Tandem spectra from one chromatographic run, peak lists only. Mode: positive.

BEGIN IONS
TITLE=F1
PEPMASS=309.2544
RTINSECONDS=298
123.097 493
124.104 46
141.059 649
142.080 57
151.046 245
159.083 554
169.024 999
170.079 88
194.972 53
210.997 56
220.928 57
249.056 71
263.120 78
273.004 71
274.006 34
290.128 60
291.060 737
292.126 109
END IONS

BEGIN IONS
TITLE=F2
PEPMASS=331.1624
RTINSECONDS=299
144.959 18
183.084 23
190.991 37
232.972 999
234.054 121
236.178 14
255.209 12
287.002 21
288.997 74
289.100 20
289.966 18
295.053 13
311.148 22
313.066 205
314.061 40
END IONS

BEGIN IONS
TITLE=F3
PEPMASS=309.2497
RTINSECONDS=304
123.068 577
124.069 59
141.095 645
141.989 40
151.037 507
159.089 654
160.045 62
169.012 999
170.032 51
192.990 43
195.026 48
221.003 68
249.030 62
262.961 84
273.033 100
274.151 43
291.052 628
292.020 73
END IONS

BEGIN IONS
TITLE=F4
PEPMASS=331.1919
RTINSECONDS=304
107.134 16
190.950 110
191.803 14
232.970 999
234.012 63
238.209 21
253.959 13
269.073 21
287.035 42
289.021 44
312.178 14
313.028 354
314.070 56
END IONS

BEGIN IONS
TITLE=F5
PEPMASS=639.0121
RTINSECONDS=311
269.125 103
331.074 999
332.047 151
487.148 227
503.060 645
504.099 219
547.078 204
583.002 128
583.997 129
591.031 177
591.979 132
593.000 205
594.032 99
603.014 121
619.051 151
620.101 136
621.139 387
622.211 112
END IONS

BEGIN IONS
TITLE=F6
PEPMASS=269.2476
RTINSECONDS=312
111.094 93
139.073 57
141.070 399
165.083 181
175.089 115
179.106 100
181.112 96
191.083 56
195.131 56
205.082 89
207.083 563
208.113 68
209.066 615
219.075 201
225.055 448
233.072 366
251.074 999
252.092 81
END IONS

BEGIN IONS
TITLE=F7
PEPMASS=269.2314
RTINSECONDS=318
111.095 108
139.040 87
141.060 448
165.105 292
175.064 69
179.049 94
181.069 115
191.098 94
195.112 57
205.096 118
207.080 580
209.079 663
219.076 188
225.091 461
233.049 357
249.107 65
251.087 999
252.068 59
END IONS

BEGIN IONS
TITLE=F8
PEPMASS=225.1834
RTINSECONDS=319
105.129 103
109.095 116
113.068 391
123.122 97
137.101 246
139.082 133
147.100 130
151.051 149
152.063 72
165.054 627
167.061 119
175.003 134
179.100 473
183.076 94
189.064 69
193.024 111
205.079 40
207.062 999
END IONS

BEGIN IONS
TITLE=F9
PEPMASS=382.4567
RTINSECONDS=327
202.108 253
203.101 84
205.107 153
216.170 180
223.130 130
234.157 195
275.195 216
283.194 306
300.194 257
301.214 94
311.203 137
328.200 796
329.214 249
346.192 999
347.173 219
363.164 92
364.211 672
365.227 112
END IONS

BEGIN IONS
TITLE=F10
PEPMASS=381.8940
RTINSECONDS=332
216.126 13
257.208 11
283.197 24
300.162 12
328.177 22
329.235 25
344.207 161
345.234 45
346.188 82
347.245 17
362.214 999
363.190 276
364.198 88
365.119 15
END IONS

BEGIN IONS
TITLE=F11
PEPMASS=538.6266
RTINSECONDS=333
337.169 29
347.396 19
382.179 22
403.111 60
404.172 50
476.169 31
486.195 28
490.173 28
501.033 46
502.251 60
503.150 44
503.327 28
504.174 67
518.964 65
519.114 22
520.215 999
521.220 370
522.182 189
END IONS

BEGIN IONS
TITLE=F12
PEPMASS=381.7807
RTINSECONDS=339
201.049 22
205.122 20
234.091 20
257.122 25
283.128 21
300.180 29
310.120 21
327.160 42
328.173 58
329.260 38
344.190 193
345.170 122
346.172 84
347.148 25
362.218 729
363.189 999
364.187 595
365.129 68
END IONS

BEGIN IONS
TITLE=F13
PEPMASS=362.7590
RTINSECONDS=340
177.105 83
187.063 107
190.062 91
204.108 123
232.086 636
250.071 128
273.074 144
279.122 106
300.221 101
303.094 80
309.097 92
315.134 97
326.276 152
327.085 329
343.151 379
344.152 999
345.149 496
346.169 188
END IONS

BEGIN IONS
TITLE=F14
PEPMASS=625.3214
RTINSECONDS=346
421.046 362
422.069 112
431.023 42
449.008 375
450.028 85
467.051 339
468.023 123
491.016 59
529.098 46
561.105 122
562.057 48
571.053 118
572.029 48
579.116 48
589.045 999
590.082 316
607.040 830
608.085 278
END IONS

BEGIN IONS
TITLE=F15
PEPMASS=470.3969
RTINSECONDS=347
167.015 192
180.072 999
181.038 122
194.975 139
245.048 36
246.006 33
254.971 25
273.038 38
291.077 93
339.053 25
348.998 29
409.110 38
427.121 42
428.127 33
435.172 29
451.126 41
453.081 155
453.991 58
END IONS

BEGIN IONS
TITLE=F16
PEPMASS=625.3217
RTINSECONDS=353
313.034 82
335.115 116
375.148 84
421.038 221
422.086 84
449.032 360
449.998 88
467.037 310
468.032 98
529.036 99
532.015 105
588.080 132
589.093 999
590.077 264
606.076 792
607.077 861
608.041 331
609.194 93
END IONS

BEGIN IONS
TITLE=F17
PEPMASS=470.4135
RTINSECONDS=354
167.020 223
180.057 393
194.961 97
213.053 97
273.060 159
291.154 127
309.136 85
323.161 86
397.170 96
417.206 175
433.144 213
435.225 608
436.249 439
439.191 93
451.175 489
452.217 366
453.205 999
454.245 606
END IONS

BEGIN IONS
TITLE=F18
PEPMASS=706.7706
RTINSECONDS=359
366.311 16
380.313 99
381.347 12
384.292 10
398.314 526
399.280 170
560.355 999
561.325 350
562.320 120
704.350 41
END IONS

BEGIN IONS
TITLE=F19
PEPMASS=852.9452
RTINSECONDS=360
366.231 30
381.281 21
384.209 20
398.303 204
399.212 28
400.327 22
530.147 39
546.116 16
560.256 37
561.053 19
561.453 18
618.182 15
706.364 999
706.904 19
707.413 542
708.342 73
788.897 22
790.241 33
END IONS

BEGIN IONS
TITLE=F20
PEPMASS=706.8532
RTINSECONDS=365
215.084 25
367.317 22
380.253 80
381.298 18
382.459 14
384.249 29
398.316 571
399.344 144
415.055 16
559.304 14
560.335 999
561.319 326
562.304 70
563.241 19
688.353 44
705.303 11
END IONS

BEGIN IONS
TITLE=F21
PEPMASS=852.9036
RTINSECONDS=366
345.088 64
366.268 23
380.255 37
381.280 29
398.287 219
399.332 25
528.154 38
529.195 58
530.251 21
560.338 34
561.351 20
706.381 999
707.414 387
708.411 76
758.230 19
788.232 53
819.089 19
850.477 41
END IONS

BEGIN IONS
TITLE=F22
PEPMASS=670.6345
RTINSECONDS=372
634.281 18
652.319 999
653.236 455
654.223 117
END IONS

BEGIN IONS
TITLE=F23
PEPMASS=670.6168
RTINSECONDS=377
634.225 16
635.239 10
651.228 16
652.268 999
653.220 435
654.262 116
END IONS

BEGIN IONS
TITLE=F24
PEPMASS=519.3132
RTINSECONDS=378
335.137 556
337.119 999
338.123 137
345.164 101
361.178 91
363.200 92
379.117 152
389.031 105
402.189 126
407.172 207
408.125 76
429.162 124
475.179 132
485.119 80
500.149 85
501.202 297
502.172 82
503.142 84
END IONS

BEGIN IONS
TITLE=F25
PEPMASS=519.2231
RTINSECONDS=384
335.091 290
337.152 521
343.102 335
401.160 150
403.122 322
455.251 146
459.171 161
461.164 417
465.163 229
473.144 195
482.164 169
483.131 194
484.188 204
499.186 764
500.206 616
501.159 999
502.121 507
503.121 335
END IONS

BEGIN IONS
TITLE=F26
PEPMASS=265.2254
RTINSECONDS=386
138.958 45
147.132 76
163.209 74
177.072 47
186.807 50
189.099 68
191.055 50
203.051 999
204.157 97
207.109 57
208.990 50
217.048 43
219.083 116
229.157 54
245.076 442
246.128 197
247.079 738
248.115 68
END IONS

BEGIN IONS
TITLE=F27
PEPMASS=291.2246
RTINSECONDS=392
123.090 476
151.049 115
167.022 168
169.020 170
188.997 72
192.995 558
193.999 53
194.984 399
205.002 92
213.035 226
221.008 145
227.058 141
231.038 120
245.033 71
249.147 73
255.069 142
273.047 999
274.056 72
END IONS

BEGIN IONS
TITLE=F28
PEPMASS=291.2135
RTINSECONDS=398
123.126 599
150.992 80
167.052 180
169.033 112
193.023 679
194.995 468
205.004 156
213.054 227
221.014 145
227.072 191
229.090 58
231.095 166
245.122 119
247.034 60
249.052 61
255.064 155
273.054 999
274.044 117
END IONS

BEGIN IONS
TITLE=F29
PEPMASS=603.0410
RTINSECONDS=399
311.060 79
313.052 999
314.010 139
366.262 93
380.347 268
398.335 880
399.294 275
408.988 268
507.083 492
539.077 105
542.331 739
543.330 279
564.975 91
568.212 79
583.044 297
584.043 139
585.126 171
587.194 109
END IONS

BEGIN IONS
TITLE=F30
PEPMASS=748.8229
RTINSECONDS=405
366.283 38
367.246 29
380.291 100
381.231 34
398.344 127
399.354 35
453.420 13
542.338 36
543.306 18
602.332 999
603.328 447
604.295 120
674.382 13
688.382 334
689.345 142
690.159 13
690.476 28
732.361 19
END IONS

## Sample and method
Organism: Fungi
Mass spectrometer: amaZon X
Preparation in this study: Crude extracts of fungal strains in pure culture analysed by UPLC-ESI-MS/MS on an amaZon X ion trap.
Run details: setting: root endosphere isolate; material: crude extract of pure fungal culture; method: UPLC-ESI-MS/MS, amaZon X
Dataset: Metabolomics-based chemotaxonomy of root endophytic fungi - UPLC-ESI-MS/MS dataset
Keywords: Endophytes, Fungi
